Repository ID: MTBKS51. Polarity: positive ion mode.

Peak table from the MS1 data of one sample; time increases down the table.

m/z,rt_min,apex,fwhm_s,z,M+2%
688.519,16.05,6.7e1,4,-,-
834.612,16.05,4.6e1,5,-,-
569.578,16.05,4.5e1,4,-,-
718.542,16.05,4.3e1,6,-,-
557.458,16.06,1.6e2,7,-,-
628.531,16.06,1.4e2,6,-,-
648.615,16.06,1.3e2,10,-,-
659.521,16.06,1.1e2,10,-,-
653.536,16.06,1.1e2,3,-,-
539.414,16.06,8.9e1,5,-,-
609.486,16.06,7.7e1,4,-,-
509.373,16.06,6.9e1,3,-,-
695.569,16.06,6.9e1,4,-,-
498.394,16.07,1.4e2,5,-,-
618.580,16.07,1.3e2,9,-,-
568.564,16.07,1.3e2,20,-,-
581.559,16.07,1.3e2,6,-,-
554.436,16.07,1.1e2,4,-,-
366.314,16.07,1.0e2,2,-,-
650.646,16.07,9.5e1,9,-,-
669.554,16.07,8.5e1,4,-,-
726.621,16.07,7.9e1,7,-,-
472.361,16.07,6.2e1,3,-,-
542.552,16.07,5.9e1,7,-,-
349.281,16.07,5.4e1,2,-,-
680.664,16.07,5.3e1,4,-,-
420.334,16.07,4.9e1,5,-,-
706.694,16.07,4.8e1,5,-,-
414.386,16.07,3.7e1,6,-,-
543.448,16.07,1.6e2,6,-,-
553.419,16.07,1.4e2,6,-,-
492.429,16.07,1.3e2,10,-,-
541.430,16.07,1.2e2,4,-,-
638.637,16.07,9.0e1,8,-,-
393.315,16.07,7.7e1,13,-,-
458.350,16.07,5.8e1,6,-,-
541.551,16.07,4.5e1,3,-,-
406.323,16.07,4.3e1,6,-,-
611.624,16.07,4.0e1,4,-,-
627.520,16.08,1.2e2,20,-,-
681.440,16.08,1.1e2,5,1,-
567.544,16.08,1.1e2,5,-,-
413.373,16.08,7.6e1,5,-,-
711.588,16.08,6.7e1,7,-,-
523.383,16.08,6.3e1,4,-,-
182.958,16.08,6.2e1,14,-,-
761.585,16.08,3.8e1,3,-,-
499.496,16.08,3.5e1,3,-,-
646.591,16.09,1.3e2,4,-,-
699.589,16.09,8.3e1,11,-,-
678.673,16.09,7.2e1,11,-,-
688.649,16.09,6.1e1,5,-,-
499.392,16.10,1.6e2,31,-,-
620.593,16.10,1.5e2,8,-,-
551.517,16.10,1.4e2,4,-,-
379.301,16.10,1.4e2,4,-,-
409.344,16.10,1.2e2,36,-,-
504.424,16.10,1.2e2,3,-,-
469.350,16.10,1.1e2,5,-,-
365.281,16.10,9.2e1,18,-,-
367.298,16.10,8.8e1,8,-,-
427.381,16.11,1.5e2,17,-,-
480.426,16.11,1.5e2,11,-,-
436.368,16.11,1.2e2,38,-,-
539.518,16.11,1.2e2,6,-,-
502.409,16.11,1.1e2,40,-,-
397.335,16.11,9.4e1,37,-,-
664.654,16.11,9.2e1,7,-,-
371.283,16.11,5.6e1,4,-,-
341.275,16.11,5.6e1,11,-,-
405.313,16.11,5.0e1,4,-,-
533.469,16.12,1.6e2,7,-,-
541.439,16.12,1.4e2,7,-,-
542.428,16.12,1.4e2,7,-,-
703.546,16.12,1.0e2,13,-,-
483.364,16.12,9.3e1,8,-,-
408.352,16.12,7.8e1,19,-,-
368.299,16.12,5.9e1,4,-,-
217.101,16.12,5.4e1,5,-,-
727.611,16.12,5.3e1,6,-,-
377.290,16.13,1.2e2,10,-,-
391.286,16.13,1.2e2,14,-,-
413.367,16.13,7.1e1,8,-,-
354.285,16.13,6.7e1,14,-,-
375.265,16.13,6.6e1,16,-,-
149.021,16.13,5.4e1,30,-,-
452.394,16.13,1.4e2,26,-,-
425.367,16.13,1.4e2,17,-,-
540.530,16.13,1.4e2,7,-,-
439.383,16.13,1.3e2,29,-,-
584.485,16.13,1.3e2,12,-,-
583.486,16.13,1.1e2,6,-,-
650.636,16.13,1.1e2,10,-,-
699.576,16.13,9.8e1,20,-,-
470.448,16.13,8.2e1,6,-,-
676.641,16.13,8.0e1,5,-,-
674.644,16.13,7.0e1,5,-,-
690.665,16.13,6.9e1,2,-,-
666.549,16.13,6.2e1,5,-,-
405.322,16.13,5.4e1,9,-,-
284.907,16.13,4.1e1,6,-,-
679.672,16.13,4.1e1,4,-,-
112.087,16.13,3.0e1,5,-,-
471.360,16.14,1.3e2,11,-,-
540.540,16.14,1.3e2,12,-,-
597.492,16.14,1.2e2,9,-,-
567.457,16.14,1.2e2,6,-,-
422.358,16.14,9.6e1,13,-,-
460.362,16.14,9.3e1,12,-,-
595.585,16.14,9.2e1,7,-,-
702.671,16.14,4.6e1,8,-,-
745.585,16.14,4.3e1,4,-,-
327.252,16.14,3.9e1,10,-,-
195.122,16.14,3.0e1,8,-,-
512.414,16.15,1.5e2,5,-,-
555.443,16.15,1.2e2,7,-,-
483.449,16.15,1.1e2,8,-,-
595.489,16.15,1.0e2,5,-,-
616.563,16.15,1.0e2,3,-,-
684.587,16.15,1.0e2,6,-,-
486.385,16.15,8.7e1,4,-,-
667.552,16.15,6.8e1,9,-,-
313.232,16.15,5.7e1,5,-,-
387.269,16.15,5.5e1,10,-,-
383.320,16.15,5.1e1,6,-,-
500.501,16.15,4.1e1,7,-,-
437.367,16.16,1.6e2,5,-,-
577.525,16.16,1.6e2,7,-,-
495.445,16.16,1.4e2,9,-,-
481.434,16.16,1.4e2,17,-,-
490.404,16.16,1.3e2,7,-,-
511.388,16.16,1.0e2,4,-,-
474.382,16.16,8.7e1,14,-,-
431.330,16.16,8.7e1,4,-,-
726.605,16.16,8.0e1,10,-,-
716.542,16.16,6.9e1,9,-,-
555.560,16.16,5.9e1,5,-,-
182.961,16.16,4.8e1,6,-,-
579.546,16.17,1.3e2,9,-,-
656.560,16.17,1.3e2,11,-,-
492.431,16.17,1.2e2,3,-,-
697.563,16.17,8.2e1,4,-,-
533.364,16.17,7.3e1,6,-,-
682.595,16.17,7.0e1,4,-,-
542.548,16.17,5.5e1,6,-,-
217.105,16.17,4.8e1,8,-,-
691.680,16.17,3.5e1,4,-,-
610.179,16.17,3.4e1,7,-,-
498.392,16.18,1.5e2,7,-,-
439.388,16.18,1.5e2,10,-,-
565.533,16.18,1.4e2,6,-,-
658.507,16.18,1.3e2,8,-,-
642.537,16.18,1.2e2,2,-,-
443.331,16.18,1.2e2,42,-,-
504.430,16.18,1.2e2,9,-,-
575.513,16.18,1.2e2,8,-,-
448.365,16.18,1.1e2,9,-,-
668.566,16.18,8.6e1,7,-,-
554.430,16.18,7.2e1,3,-,-
678.658,16.18,7.1e1,3,-,-
652.652,16.18,6.6e1,3,-,-
417.311,16.18,5.9e1,10,-,-
717.552,16.18,5.5e1,4,-,-
730.540,16.18,3.8e1,4,-,-
938.765,16.18,3.0e1,4,-,-
496.468,16.18,1.4e2,6,-,-
631.526,16.18,1.4e2,7,-,-
541.433,16.18,1.4e2,4,-,-
656.546,16.18,1.3e2,9,-,-
526.522,16.18,1.1e2,20,-,-
366.308,16.18,1.1e2,9,-,-
641.535,16.18,1.1e2,7,-,-
625.512,16.18,1.1e2,5,-,-
469.435,16.18,9.5e1,8,-,-
365.280,16.18,9.3e1,4,-,-
539.418,16.18,9.2e1,8,-,-
497.471,16.18,9.0e1,9,-,-
514.417,16.18,7.9e1,5,-,-
407.327,16.18,7.6e1,12,-,-
398.350,16.18,4.5e1,5,-,-
769.624,16.18,3.9e1,6,-,-
615.504,16.19,1.6e2,12,-,-
515.412,16.19,1.5e2,9,-,-
643.535,16.19,1.1e2,5,-,-
611.517,16.19,1.0e2,4,-,-
685.566,16.19,9.9e1,3,-,-
655.548,16.19,9.5e1,6,-,-
718.552,16.19,5.2e1,4,-,-
341.280,16.19,5.1e1,8,-,-
551.507,16.20,1.6e2,5,-,-
597.503,16.20,1.5e2,17,-,-
377.285,16.20,1.2e2,7,-,-
490.410,16.20,1.2e2,14,-,-
539.519,16.20,1.1e2,4,-,-
476.399,16.20,1.1e2,18,-,-
419.326,16.20,9.4e1,18,-,-
397.335,16.20,8.2e1,23,-,-
413.364,16.20,6.1e1,4,-,-
387.258,16.20,4.8e1,4,-,-
610.183,16.20,4.1e1,4,-,-
